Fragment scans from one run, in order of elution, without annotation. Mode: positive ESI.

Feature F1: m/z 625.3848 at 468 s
ions = [(393.9695, 2.86), (455.9872, 2.25), (475.9943, 2.60), (477.9901, 4.51), (540.0057, 11.06), (541.0074, 2.25), (558.0168, 3.58), (622.0285, 100.00), (623.0319, 23.21), (625.3847, 45.14)]

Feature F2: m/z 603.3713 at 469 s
ions = [(89.0604, 0.56), (200.9527, 0.83), (307.2635, 1.97), (308.2653, 0.80), (603.3716, 100.00)]

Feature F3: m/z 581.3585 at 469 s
ions = [(307.2624, 2.81), (308.2672, 0.60), (581.3583, 100.00)]

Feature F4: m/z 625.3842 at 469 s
ions = [(331.9544, 2.15), (393.9711, 2.32), (455.9895, 2.31), (475.9900, 2.42), (477.9889, 4.54), (540.0049, 11.74), (541.0116, 2.19), (558.0160, 4.03), (622.0289, 100.00), (623.0320, 26.66), (625.3867, 5.09)]

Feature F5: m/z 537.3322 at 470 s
ions = [(133.0858, 0.86), (307.2639, 2.23), (308.2674, 0.66), (537.3315, 100.00)]

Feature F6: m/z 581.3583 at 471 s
ions = [(307.2613, 1.77), (515.3201, 8.73), (515.8192, 4.17), (516.3322, 1.87), (537.8350, 2.29), (581.3578, 100.00)]

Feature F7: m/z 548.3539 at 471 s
ions = [(95.0853, 3.07), (133.0816, 3.07), (177.1143, 3.49), (216.9300, 3.18), (220.9319, 3.52), (307.2638, 8.64), (308.2674, 3.84), (437.2360, 2.73), (443.2556, 2.80), (515.3194, 100.00), (515.8200, 44.82), (516.3221, 16.93), (516.8271, 4.01), (545.3981, 10.44), (546.4025, 4.28)]

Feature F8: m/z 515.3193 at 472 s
ions = [(95.0866, 0.74), (123.1170, 0.92), (147.1158, 0.52), (307.2627, 2.66), (308.2681, 0.62), (515.3184, 100.00)]

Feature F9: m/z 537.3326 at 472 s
ions = [(82.9464, 0.71), (93.0701, 0.69), (128.9535, 0.71), (200.9512, 2.06), (262.9248, 0.69), (307.2625, 1.72), (537.3315, 100.00)]

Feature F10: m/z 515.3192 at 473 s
ions = [(128.9528, 1.91), (307.2631, 1.91), (513.3560, 2.04), (515.3191, 100.00)]

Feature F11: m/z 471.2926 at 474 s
ions = [(109.1010, 1.92), (200.9524, 3.58), (307.2636, 4.79), (471.2931, 100.00)]

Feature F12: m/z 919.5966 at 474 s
ions = [(919.5966, 100.00)]

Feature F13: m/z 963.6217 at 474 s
ions = [(90.9783, 0.88), (177.1110, 0.76), (216.9232, 1.05), (226.9526, 1.56), (307.2648, 0.71), (308.2671, 1.25), (831.5361, 1.31), (961.6082, 0.73), (963.6226, 100.00)]

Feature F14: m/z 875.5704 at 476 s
ions = [(875.5706, 100.00)]

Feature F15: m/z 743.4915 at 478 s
ions = [(743.4917, 100.00)]

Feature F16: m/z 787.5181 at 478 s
ions = [(226.9514, 0.50), (787.5182, 100.00)]

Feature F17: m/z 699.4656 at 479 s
ions = [(699.4654, 100.00)]

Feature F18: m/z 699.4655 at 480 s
ions = [(699.4650, 100.00)]

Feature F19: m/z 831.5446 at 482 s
ions = [(200.9519, 0.62), (226.9505, 1.06), (831.5432, 100.00)]

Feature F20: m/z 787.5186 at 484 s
ions = [(200.9525, 1.26), (226.9501, 0.52), (307.2625, 0.73), (378.9132, 0.86), (787.5183, 100.00)]

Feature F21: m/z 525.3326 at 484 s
ions = [(283.2641, 5.76), (523.3607, 75.20), (525.3318, 100.00)]

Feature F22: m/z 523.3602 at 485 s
ions = [(283.2639, 18.57), (284.2671, 2.87), (523.3614, 100.00)]

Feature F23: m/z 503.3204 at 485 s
ions = [(283.2624, 9.17), (284.2684, 1.88), (501.3802, 0.66), (503.3188, 100.00)]

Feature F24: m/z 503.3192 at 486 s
ions = [(128.9504, 0.79), (283.2612, 7.05), (284.2649, 1.53), (501.3725, 2.05), (503.3176, 100.00)]

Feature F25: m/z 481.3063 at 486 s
ions = [(283.2643, 9.75), (284.2658, 1.59), (479.3347, 12.24), (481.3048, 100.00)]

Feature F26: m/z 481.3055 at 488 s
ions = [(90.9799, 3.88), (133.0862, 3.32), (283.2618, 3.35), (284.2628, 2.69), (479.3354, 6.63), (481.3061, 100.00)]

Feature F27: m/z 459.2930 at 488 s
ions = [(283.2616, 24.18), (457.3577, 4.62), (459.2922, 100.00)]

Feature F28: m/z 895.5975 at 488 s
ions = [(226.9502, 0.85), (283.2614, 1.08), (284.2680, 0.97), (895.5970, 100.00)]

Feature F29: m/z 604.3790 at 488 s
ions = [(90.9781, 0.67), (132.9933, 0.70), (200.9497, 2.60), (216.9262, 0.95), (226.9511, 0.75), (264.9261, 0.77), (309.2779, 4.75), (336.9222, 1.09), (604.3792, 100.00)]

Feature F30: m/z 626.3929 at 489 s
ions = [(200.9513, 2.22), (216.9222, 3.84), (218.9196, 2.22), (226.9501, 4.88), (331.9555, 2.42), (477.9972, 2.10), (478.9896, 4.47), (540.0008, 2.11), (541.0109, 11.61), (542.0098, 3.85), (559.0134, 2.29), (560.0134, 2.20), (560.3531, 2.76), (622.0325, 4.93), (623.0320, 100.00), (624.0314, 30.18), (626.3919, 20.96)]

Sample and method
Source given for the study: Marine Sediment
Instrument: impact
Study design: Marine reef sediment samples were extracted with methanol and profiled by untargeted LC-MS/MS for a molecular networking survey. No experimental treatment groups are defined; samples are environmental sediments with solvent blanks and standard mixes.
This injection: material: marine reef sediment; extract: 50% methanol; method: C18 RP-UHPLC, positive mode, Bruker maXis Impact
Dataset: SEED Sediment Samples Dec 2018
Accession: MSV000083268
